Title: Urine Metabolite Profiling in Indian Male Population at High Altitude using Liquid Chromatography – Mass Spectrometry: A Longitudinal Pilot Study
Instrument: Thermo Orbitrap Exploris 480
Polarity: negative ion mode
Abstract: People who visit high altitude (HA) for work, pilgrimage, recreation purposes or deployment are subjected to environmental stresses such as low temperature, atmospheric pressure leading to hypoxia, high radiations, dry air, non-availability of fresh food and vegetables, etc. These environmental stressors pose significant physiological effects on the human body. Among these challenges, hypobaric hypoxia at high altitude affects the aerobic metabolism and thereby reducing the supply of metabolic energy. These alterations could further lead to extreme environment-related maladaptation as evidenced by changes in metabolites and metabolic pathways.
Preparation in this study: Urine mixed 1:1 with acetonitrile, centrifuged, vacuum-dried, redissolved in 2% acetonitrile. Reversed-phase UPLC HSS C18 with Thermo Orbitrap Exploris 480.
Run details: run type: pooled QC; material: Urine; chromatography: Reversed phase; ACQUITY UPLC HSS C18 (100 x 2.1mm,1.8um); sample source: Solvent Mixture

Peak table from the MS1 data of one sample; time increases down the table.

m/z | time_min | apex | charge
159.066 | 9.28 | 3.7e6 | -
151.061 | 9.28 | 3.1e6 | -
207.836 | 9.31 | 2.1e6 | -
134.061 | 9.33 | 5.4e6 | -
135.029 | 9.34 | 2.6e6 | -
119.035 | 9.36 | 1.2e7 | -
187.097 | 9.36 | 7.1e6 | -
173.081 | 9.36 | 4.0e6 | -
157.050 | 9.36 | 2.5e6 | 1
144.066 | 9.37 | 2.7e6 | -
199.097 | 9.41 | 3.3e6 | -
257.818 | 9.41 | 3.3e6 | -
193.815 | 9.44 | 7.8e6 | -
134.894 | 9.44 | 2.4e6 | -
197.811 | 9.45 | 2.5e6 | -
164.835 | 9.47 | 1.1e7 | -
151.061 | 9.47 | 3.2e6 | -
153.868 | 9.47 | 2.7e6 | -
160.061 | 9.47 | 1.7e6 | -
119.035 | 9.49 | 1.3e7 | -
151.007 | 9.49 | 2.2e6 | -
168.030 | 9.49 | 1.8e6 | -
134.061 | 9.50 | 4.9e6 | 1
126.031 | 9.50 | 4.0e6 | 1
132.867 | 9.50 | 2.2e6 | -
161.045 | 9.50 | 1.8e6 | 1
164.835 | 9.55 | 1.0e7 | -
193.815 | 9.55 | 7.5e6 | -
134.894 | 9.55 | 4.3e6 | -
112.985 | 9.55 | 3.5e6 | -
405.058 | 9.58 | 1.8e6 | -
153.868 | 9.60 | 6.6e6 | -
255.821 | 9.60 | 3.3e6 | -
173.081 | 9.62 | 2.9e6 | -
172.843 | 9.65 | 1.8e6 | -
151.061 | 9.67 | 2.8e6 | -
119.035 | 9.68 | 9.2e6 | -
126.031 | 9.68 | 3.2e6 | -
201.801 | 9.70 | 1.5e7 | -
155.865 | 9.70 | 5.4e6 | -
414.084 | 9.70 | 2.6e6 | 1
136.892 | 9.71 | 2.6e6 | -
404.055 | 9.73 | 1.1e7 | -
406.052 | 9.73 | 1.0e7 | 1
193.815 | 9.73 | 7.5e6 | -
112.985 | 9.73 | 3.1e6 | -
205.839 | 9.73 | 2.2e6 | -
179.054 | 9.75 | 6.0e6 | -
115.920 | 9.75 | 2.1e6 | -
100.933 | 9.78 | 4.2e6 | -
115.920 | 9.81 | 3.1e6 | -
187.006 | 9.81 | 2.7e6 | -
197.811 | 9.81 | 2.6e6 | -
172.842 | 9.81 | 2.6e6 | -
372.141 | 9.81 | 2.3e6 | 1
362.113 | 9.81 | 2.1e6 | 1
212.978 | 9.83 | 3.3e6 | -
167.836 | 9.83 | 1.9e6 | -
136.891 | 9.86 | 1.6e7 | -
135.894 | 9.86 | 6.5e6 | 1
196.811 | 9.86 | 3.9e6 | -
490.109 | 9.88 | 8.4e6 | 1
429.193 | 9.88 | 7.9e6 | 1
187.006 | 9.88 | 6.5e6 | 1
325.183 | 9.88 | 5.0e6 | 1
365.245 | 9.88 | 4.4e6 | -
167.836 | 9.88 | 3.5e6 | -
494.103 | 9.88 | 3.1e6 | 1
162.842 | 9.88 | 2.8e6 | -
169.833 | 9.88 | 2.7e6 | -
164.839 | 9.88 | 2.3e6 | -
172.991 | 9.88 | 2.2e6 | -
466.133 | 9.88 | 2.1e6 | 1
212.001 | 9.88 | 1.9e6 | -
134.864 | 9.88 | 1.9e6 | -
473.281 | 9.88 | 1.8e6 | 1
160.841 | 9.94 | 1.6e7 | -
155.865 | 9.94 | 1.0e7 | -
193.815 | 9.94 | 7.1e6 | -
414.084 | 9.94 | 2.0e6 | 1
115.920 | 9.96 | 5.6e6 | -
116.928 | 9.96 | 4.4e6 | -
172.842 | 9.96 | 3.0e6 | -
362.113 | 9.96 | 2.7e6 | -
128.035 | 9.97 | 6.6e6 | -
372.141 | 9.97 | 3.2e6 | -
404.055 | 9.99 | 8.0e6 | 1
116.928 | 9.99 | 4.3e6 | -
212.978 | 10.01 | 5.0e6 | -
408.049 | 10.01 | 2.5e6 | 1
157.862 | 10.01 | 2.2e6 | -
154.868 | 10.01 | 2.0e6 | -
201.801 | 10.02 | 1.4e7 | -
100.933 | 10.02 | 1.2e7 | -
115.920 | 10.04 | 6.4e6 | -
112.985 | 10.05 | 3.8e6 | -
160.841 | 10.07 | 1.4e7 | -
168.989 | 10.07 | 1.3e7 | 1
155.865 | 10.09 | 1.1e7 | -
418.070 | 10.09 | 4.8e6 | 1
416.073 | 10.09 | 4.3e6 | 1
135.894 | 10.09 | 3.5e6 | -
355.157 | 10.09 | 3.4e6 | 1
374.131 | 10.09 | 3.2e6 | 1
201.801 | 10.10 | 1.3e7 | -
212.978 | 10.10 | 5.3e6 | 1
197.811 | 10.10 | 2.3e6 | -
144.923 | 10.13 | 2.9e6 | -
100.933 | 10.15 | 1.4e7 | -
404.055 | 10.15 | 6.3e6 | 1
119.035 | 10.15 | 5.6e6 | -
408.049 | 10.15 | 1.8e6 | -
160.841 | 10.23 | 1.6e7 | -
136.891 | 10.23 | 1.2e7 | -
128.035 | 10.23 | 4.4e6 | -
196.811 | 10.23 | 3.2e6 | -
174.839 | 10.23 | 2.8e6 | -
164.839 | 10.28 | 2.3e6 | -
204.980 | 10.30 | 5.1e6 | 1
132.900 | 10.30 | 4.2e6 | -
212.001 | 10.30 | 3.1e6 | 1
187.006 | 10.31 | 9.8e6 | 1
135.894 | 10.31 | 8.8e6 | 1
457.224 | 10.31 | 8.7e6 | 1
193.815 | 10.31 | 7.3e6 | -
518.140 | 10.31 | 6.9e6 | 1
393.276 | 10.31 | 6.1e6 | 1
167.836 | 10.31 | 3.1e6 | -
172.991 | 10.31 | 2.7e6 | 1
188.986 | 10.31 | 2.3e6 | -
218.996 | 10.31 | 2.1e6 | -
522.134 | 10.31 | 2.0e6 | 1
203.001 | 10.31 | 2.0e6 | -
363.277 | 10.33 | 2.2e6 | -
100.933 | 10.36 | 1.6e7 | -
101.933 | 10.36 | 1.8e6 | -
155.865 | 10.39 | 1.1e7 | -
119.035 | 10.39 | 3.9e6 | -
112.985 | 10.39 | 3.9e6 | -
144.923 | 10.39 | 3.4e6 | -
128.035 | 10.41 | 3.7e6 | -
444.104 | 10.51 | 4.4e6 | 1
383.188 | 10.51 | 2.4e6 | 1
402.162 | 10.52 | 3.0e6 | 1
160.841 | 10.57 | 1.4e7 | -
135.894 | 10.57 | 4.4e6 | -
195.999 | 10.57 | 3.6e6 | -
187.006 | 10.57 | 3.4e6 | -
198.808 | 10.57 | 3.3e6 | 1
167.836 | 10.57 | 2.7e6 | -
204.980 | 10.57 | 2.4e6 | -
157.862 | 10.57 | 2.2e6 | -
162.838 | 10.59 | 1.3e7 | -
136.891 | 10.59 | 1.2e7 | -
196.995 | 10.59 | 6.8e6 | -
174.839 | 10.59 | 3.1e6 | -
154.868 | 10.59 | 2.6e6 | -
172.842 | 10.60 | 2.7e6 | -
100.933 | 10.64 | 1.6e7 | -
128.035 | 10.64 | 3.4e6 | -
153.868 | 10.65 | 1.1e7 | -
119.035 | 10.67 | 2.6e6 | -
144.923 | 10.69 | 3.5e6 | -
115.920 | 10.70 | 7.6e6 | -
101.934 | 10.70 | 1.9e6 | -
155.865 | 10.75 | 6.3e6 | -
100.933 | 10.77 | 1.6e7 | -
101.934 | 10.78 | 2.0e6 | -
323.105 | 10.80 | 2.6e6 | -
153.868 | 10.83 | 8.7e6 | -
115.920 | 10.83 | 7.7e6 | -
136.891 | 10.85 | 4.9e6 | -
128.035 | 10.85 | 2.9e6 | -
100.933 | 10.86 | 1.6e7 | -
128.035 | 10.88 | 2.6e6 | -
153.868 | 10.90 | 7.2e6 | -
144.923 | 10.91 | 3.7e6 | -
112.985 | 10.93 | 3.8e6 | 1
333.134 | 10.93 | 2.2e6 | 1
115.920 | 10.96 | 8.4e6 | -
179.054 | 10.96 | 1.9e6 | -
101.934 | 10.98 | 2.2e6 | -
101.934 | 11.01 | 2.3e6 | -
201.801 | 11.03 | 5.0e6 | -
136.891 | 11.03 | 4.4e6 | -
212.978 | 11.04 | 5.0e6 | -
193.815 | 11.04 | 2.2e6 | -
116.928 | 11.06 | 2.7e6 | -
115.920 | 11.09 | 8.5e6 | -
168.989 | 11.12 | 1.1e7 | -
153.868 | 11.12 | 3.9e6 | -
160.841 | 11.17 | 4.0e6 | -
136.891 | 11.20 | 4.6e6 | -
116.928 | 11.22 | 2.8e6 | -
144.923 | 11.24 | 3.6e6 | -
128.035 | 11.24 | 2.7e6 | -
136.891 | 11.25 | 4.1e6 | -
101.934 | 11.33 | 1.9e6 | -
112.985 | 11.45 | 4.7e6 | -
136.891 | 11.45 | 3.9e6 | -
